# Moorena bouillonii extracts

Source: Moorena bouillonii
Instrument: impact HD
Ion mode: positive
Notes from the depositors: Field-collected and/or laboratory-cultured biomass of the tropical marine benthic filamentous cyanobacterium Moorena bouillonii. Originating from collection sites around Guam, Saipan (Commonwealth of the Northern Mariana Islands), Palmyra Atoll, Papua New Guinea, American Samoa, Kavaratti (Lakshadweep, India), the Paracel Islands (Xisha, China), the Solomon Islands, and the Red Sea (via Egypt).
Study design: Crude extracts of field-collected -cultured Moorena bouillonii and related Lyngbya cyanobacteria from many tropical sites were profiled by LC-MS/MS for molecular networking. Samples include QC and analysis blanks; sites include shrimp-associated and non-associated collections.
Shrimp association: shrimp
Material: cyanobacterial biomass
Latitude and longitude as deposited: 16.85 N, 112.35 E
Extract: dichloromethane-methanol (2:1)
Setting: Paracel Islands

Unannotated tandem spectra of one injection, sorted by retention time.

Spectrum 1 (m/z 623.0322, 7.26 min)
331.9448=9
393.9640=19
413.9716=9
415.9666=11
455.9822=15
475.9883=15
477.9851=30
540.0038=78
558.0137=26
623.0312=100

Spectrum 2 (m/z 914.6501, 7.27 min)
210.1319=4
224.1475=6
248.1096=5
362.1875=3
489.2914=5
602.3771=8
603.3778=3
632.3860=7
912.7009=12
914.6485=100

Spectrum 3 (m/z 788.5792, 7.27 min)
210.1315=3
224.1478=8
248.1111=8
362.1864=9
407.2681=3
489.2898=7
534.3768=4
548.3910=4
602.3760=9
788.5790=100

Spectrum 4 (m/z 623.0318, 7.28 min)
393.9633=19
413.9718=14
415.9673=11
455.9825=18
475.9899=18
477.9854=34
540.0037=80
541.0075=10
558.0148=28
623.0314=100

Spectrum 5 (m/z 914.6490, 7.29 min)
224.1485=5
248.1095=4
362.1852=5
479.2693=4
489.2924=4
602.3787=9
632.3900=15
633.3925=7
912.7001=17
914.6492=100

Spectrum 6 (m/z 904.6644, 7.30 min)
210.1319=27
224.1499=4
262.1284=5
312.1701=9
489.2916=3
616.3883=3
900.6721=3
901.6716=7
902.6534=15
904.6635=100

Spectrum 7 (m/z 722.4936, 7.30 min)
453.1763=17
509.2413=56
510.2405=23
565.3085=88
566.3080=45
583.3202=19
621.3692=100
622.3758=44
677.4321=77
678.4398=35

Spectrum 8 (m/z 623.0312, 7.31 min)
393.9642=19
413.9710=12
415.9669=11
455.9829=18
475.9898=18
477.9863=33
540.0043=85
541.0069=11
558.0148=27
623.0317=100

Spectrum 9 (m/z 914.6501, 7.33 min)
210.1315=8
224.1492=5
248.1127=5
479.2683=5
489.2913=6
602.3775=8
632.3890=57
633.3911=19
912.7039=28
914.6489=100

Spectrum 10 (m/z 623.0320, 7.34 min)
331.9446=11
393.9636=20
413.9708=13
415.9657=13
455.9823=18
475.9897=21
477.9849=33
540.0039=87
558.0146=29
623.0315=100

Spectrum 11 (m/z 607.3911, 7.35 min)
210.1315=7
383.1343=22
439.1982=57
440.2012=17
495.2632=100
496.2664=33
497.2708=7
551.3248=29
552.3295=12
607.3905=7

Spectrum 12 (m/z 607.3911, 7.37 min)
327.0689=7
383.1336=22
439.1983=56
440.2016=17
495.2630=100
496.2668=31
497.2701=6
551.3273=29
552.3301=12
607.3917=8
